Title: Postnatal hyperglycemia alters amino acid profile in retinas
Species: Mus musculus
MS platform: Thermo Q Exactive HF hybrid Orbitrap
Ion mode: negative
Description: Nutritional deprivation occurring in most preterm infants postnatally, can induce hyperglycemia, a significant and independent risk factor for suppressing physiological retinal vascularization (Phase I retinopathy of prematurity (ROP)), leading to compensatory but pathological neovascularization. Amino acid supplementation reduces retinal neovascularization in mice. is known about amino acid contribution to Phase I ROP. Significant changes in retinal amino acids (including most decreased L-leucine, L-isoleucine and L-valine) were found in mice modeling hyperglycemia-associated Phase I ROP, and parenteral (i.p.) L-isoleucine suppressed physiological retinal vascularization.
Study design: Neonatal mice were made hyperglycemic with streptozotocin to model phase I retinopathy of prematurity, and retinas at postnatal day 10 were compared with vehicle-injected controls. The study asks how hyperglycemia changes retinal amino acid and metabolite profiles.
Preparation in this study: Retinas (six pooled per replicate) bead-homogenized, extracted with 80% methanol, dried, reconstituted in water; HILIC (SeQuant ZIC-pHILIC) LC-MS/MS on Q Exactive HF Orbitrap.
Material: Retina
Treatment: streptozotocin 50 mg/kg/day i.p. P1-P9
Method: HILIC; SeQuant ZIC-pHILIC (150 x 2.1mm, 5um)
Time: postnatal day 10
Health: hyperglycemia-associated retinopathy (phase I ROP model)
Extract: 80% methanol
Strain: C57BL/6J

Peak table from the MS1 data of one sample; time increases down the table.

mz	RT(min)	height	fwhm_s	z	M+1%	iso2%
166.0532	0.11	1.2e6	6	-	-	-
325.1839	0.11	1.0e6	6	-	-	-
146.9647	0.11	1.9e5	6	-	-	-
112.0503	0.13	1.4e7	8	1	4	17
102.0548	0.13	3.9e6	5	1	4	-
88.0391	0.13	3.0e6	8	1	2	-
130.0860	0.13	2.5e6	5	1	5	-
84.0078	0.13	2.1e6	8	1	2	-
116.0704	0.13	1.4e6	5	1	4	-
134.0459	0.13	1.4e6	8	1	4	-
255.2324	0.13	1.4e6	11	1	15	-
164.0705	0.13	6.5e5	5	1	9	-
283.2638	0.13	5.1e5	11	1	19	-
137.1032	0.13	4.9e5	5	-	-	-
91.0387	0.13	4.3e5	5	-	-	-
179.0550	0.13	4.0e5	6	-	-	-
148.0425	0.13	3.2e5	5	-	-	-
120.0686	0.13	2.4e5	6	-	-	-
96.9685	0.13	2.0e5	8	-	-	-
199.1693	0.13	1.9e5	9	1	13	-
73.0282	0.15	1.3e6	9	-	-	-
80.9639	0.15	4.7e5	10	-	-	-
146.0235	0.15	3.0e5	8	-	-	-
93.0333	0.15	2.2e5	16	-	-	-
215.0089	0.17	7.8e5	12	1	9	-
116.9272	0.24	2.8e5	13	-	-	-
162.9589	0.26	2.3e5	129	-	-	-
131.0350	0.33	2.1e5	7	-	-	-
148.0504	0.56	3.8e5	97	1	6	-
130.0398	0.56	3.2e5	35	1	6	-
171.0665	0.56	3.1e5	89	-	-	-
105.0446	0.56	2.7e5	95	-	-	-
147.0664	0.56	2.5e5	90	-	-	-
134.0347	0.56	2.5e5	98	-	-	-
122.0347	0.71	2.6e5	67	-	-	-
81.0446	0.71	2.0e5	172	-	-	-
106.0397	1.30	1.1e7	169	1	5	1
107.0350	1.30	4.2e6	167	1	4	-
132.0554	1.30	9.3e5	97	1	6	-
145.0507	1.30	8.4e5	90	-	-	-
91.0289	1.30	6.3e5	177	1	6	-
163.0613	1.30	6.3e5	89	-	-	-
131.0350	1.30	5.9e5	56	1	5	-
133.0507	1.30	5.5e5	134	-	-	-
82.0398	1.30	5.4e5	89	1	2	-
92.0241	1.30	5.4e5	97	-	-	-
110.0347	1.30	4.8e5	99	-	-	-
136.0503	1.30	4.3e5	97	-	-	-
121.0507	1.30	3.9e5	90	-	-	-
120.0554	1.30	3.7e5	179	-	-	-
186.0774	1.30	3.7e5	169	1	8	-
150.0660	1.30	3.3e5	179	-	-	-
159.0664	1.30	2.9e5	90	1	9	-
123.0551	1.30	2.7e5	180	-	-	-
138.0660	1.30	2.6e5	90	1	5	-
118.0398	1.30	2.4e5	89	1	6	8
175.0614	1.30	2.1e5	89	-	-	-
149.0456	1.30	2.0e5	173	1	8	-
177.0771	1.30	1.9e5	95	-	-	-
111.0551	1.32	2.0e5	110	-	-	-
122.0347	1.56	2.3e5	9	-	-	-
131.0350	1.69	5.9e5	29	-	-	-
172.9568	1.89	2.1e5	129	-	-	-
100.9844	2.03	4.5e5	141	-	-	-
188.9383	2.03	1.9e5	129	-	-	-
157.0508	2.30	2.8e5	44	1	8	-
122.0347	2.30	2.2e5	28	-	-	-
885.5506	2.39	3.1e5	12	1	48	15
834.5299	2.39	3.0e5	13	1	49	13
790.5401	2.42	2.8e5	17	1	50	-
165.0397	2.44	2.6e5	14	1	4	6
239.0589	2.46	2.4e5	14	1	6	10
339.1993	2.49	4.1e5	16	1	19	-
794.5561	2.49	2.0e5	26	1	46	-
325.1837	2.52	1.0e6	17	1	18	4
311.1682	2.55	3.0e6	15	1	17	4
297.1524	2.55	2.2e6	14	1	16	4
327.2324	2.55	4.2e5	17	1	23	-
820.5717	2.55	1.9e5	27	1	57	-
283.2638	2.58	4.6e5	21	1	19	-
281.2481	2.58	2.1e5	20	1	21	-
255.2324	2.64	9.2e5	20	1	16	-
326.3059	2.64	9.0e5	17	1	19	2
303.2324	2.64	3.3e5	18	1	21	-
374.2444	2.64	3.3e5	17	1	22	-
305.1753	2.64	3.1e5	13	1	17	-
227.2009	2.67	2.8e5	13	1	13	-
298.2746	2.67	2.0e5	16	1	18	-
257.1752	2.69	4.4e5	13	1	14	-
223.1696	2.69	3.5e5	13	1	14	-
293.1754	2.72	4.3e6	11	1	17	1
199.1694	2.72	1.4e6	13	1	11	-
299.2011	2.72	8.2e5	13	1	20	2
221.1539	2.72	2.8e5	11	1	14	-
236.1047	2.72	2.4e5	11	1	12	-
197.1537	2.75	2.0e5	11	1	12	-
185.1537	2.75	1.9e5	12	1	13	-
171.1379	2.80	1.0e6	11	1	9	-
230.9961	2.84	2.4e5	11	1	9	-
157.1222	2.87	2.2e6	11	1	8	-
227.1216	2.90	2.2e6	12	1	11	4
185.1108	2.90	7.0e5	12	1	8	4
165.0397	2.90	3.7e5	11	1	3	5
173.0240	2.92	5.7e5	9	1	4	3
223.1808	2.92	2.5e5	15	1	16	-
94.9957	2.92	2.3e5	9	-	-	-
228.0692	2.95	3.3e6	11	1	9	4
143.1065	2.97	5.4e5	13	1	6	-
182.0084	3.00	2.1e5	13	1	7	-
211.1443	3.02	3.0e5	13	1	11	-
151.0389	3.14	1.0e6	10	1	7	-
199.0755	3.16	1.6e6	13	1	13	1
164.9769	3.16	5.7e5	10	1	3	3
514.2841	3.16	4.0e5	13	1	28	4
159.1015	3.16	3.3e5	8	1	6	-
129.0909	3.16	3.2e5	10	1	7	-
194.9877	3.16	2.0e5	8	-	-	-
254.0123	3.26	6.5e5	6	-	-	-
159.0585	3.26	2.1e5	7	-	-	-
112.9624	3.28	4.6e6	6	-	-	-
115.0751	3.28	7.8e5	6	-	-	-
174.0584	3.28	3.7e5	6	-	-	-
206.0813	3.28	2.9e5	8	-	-	-
219.9889	3.28	2.4e5	8	-	-	-
236.0921	3.28	2.2e5	6	-	-	-
202.1075	3.28	2.0e5	6	-	-	-
237.1237	3.28	1.8e5	12	-	-	-
112.9406	3.31	4.2e5	16	-	-	-
222.8619	3.31	1.8e5	13	-	-	-
68.9944	3.34	3.3e7	17	-	-	-
226.9776	3.34	7.2e6	13	1	4	-
146.0235	3.34	2.7e5	16	-	-	-
112.9840	3.36	5.2e8	18	1	2	-
174.9848	3.36	7.4e6	18	1	3	-
213.9629	3.38	2.6e5	12	-	-	-
222.8634	3.38	2.0e5	9	-	-	-
68.9844	3.38	2.0e5	19	-	-	-
106.0398	3.40	9.5e6	16	-	-	-
113.0056	3.40	5.5e6	14	1	2	-
107.0351	3.40	4.6e6	15	-	-	-
131.0350	3.40	5.8e5	15	-	-	-
69.0047	3.40	4.6e5	16	-	-	-
69.9978	3.40	2.9e5	16	-	-	-
113.0283	3.43	3.3e5	13	-	-	-
120.0554	3.43	2.8e5	15	-	-	-
150.0660	3.43	2.5e5	15	-	-	-
130.0398	3.43	2.0e5	13	-	-	-
213.0885	3.43	1.9e5	8	-	-	-
202.0282	3.45	2.9e5	15	-	-	-
162.9589	3.45	2.4e5	52	-	-	-
112.9621	3.47	3.5e6	9	-	-	-
113.0275	3.47	4.3e5	16	-	-	-
122.0346	3.47	3.5e5	11	-	-	-
136.0503	3.47	3.0e5	15	-	-	-
159.0664	3.47	2.9e5	13	-	-	-
108.0192	3.47	2.0e5	13	-	-	-
83.0238	3.50	4.5e5	11	-	-	-
137.0231	3.50	2.6e5	17	-	-	-
145.0507	3.54	6.6e5	15	-	-	-
163.0614	3.54	5.4e5	15	-	-	-
113.0062	3.56	1.5e6	8	-	-	-
150.0007	3.56	9.1e5	13	1	6	-
157.0507	3.56	2.2e5	6	-	-	-
121.0282	3.58	5.7e5	13	-	-	-
188.9383	3.62	1.8e5	133	-	-	-
112.9625	3.65	3.8e5	9	-	-	-
165.0545	3.65	2.9e5	27	-	-	-
165.9778	3.71	3.0e6	14	1	6	8
89.0232	3.80	6.7e5	34	1	2	-
131.0701	3.80	2.9e5	44	1	6	-
172.9903	3.80	1.9e5	13	1	5	-
114.9350	4.05	2.2e5	31	-	-	-
134.0459	4.07	5.0e5	30	-	-	-
101.0596	4.14	2.5e5	47	-	-	-
190.0533	4.37	4.1e5	44	-	-	-
121.0283	4.37	2.5e5	20	1	6	-
109.0394	4.41	8.6e5	90	-	-	-
131.0350	4.41	3.6e5	17	-	-	-
130.0398	4.41	2.2e5	61	-	-	-
121.0394	4.45	3.8e6	18	1	6	-
125.0343	4.45	1.9e6	26	1	4	-
241.0823	4.45	1.3e6	26	1	9	-
304.0781	4.45	2.0e5	30	1	14	-
83.0238	4.56	7.1e5	123	-	-	-
132.0554	4.56	6.9e5	63	-	-	-
145.0507	4.56	6.5e5	60	-	-	-
131.0350	4.56	4.7e5	41	1	6	-
91.0289	4.56	4.5e5	99	1	4	2
133.0507	4.56	3.9e5	61	-	-	-
107.0430	4.56	3.9e5	75	-	-	-
92.0242	4.56	3.5e5	121	1	3	5
82.0398	4.56	3.1e5	113	-	-	-
110.0347	4.56	2.7e5	120	-	-	-
157.0508	4.56	2.5e5	60	-	-	-
159.0664	4.56	2.2e5	61	-	-	-
171.0665	4.56	2.2e5	60	-	-	-
105.0446	4.56	2.0e5	63	-	-	-
134.0347	4.56	1.9e5	61	1	6	-
147.0664	4.56	1.9e5	45	1	7	6
122.0347	4.56	1.8e5	90	-	-	-
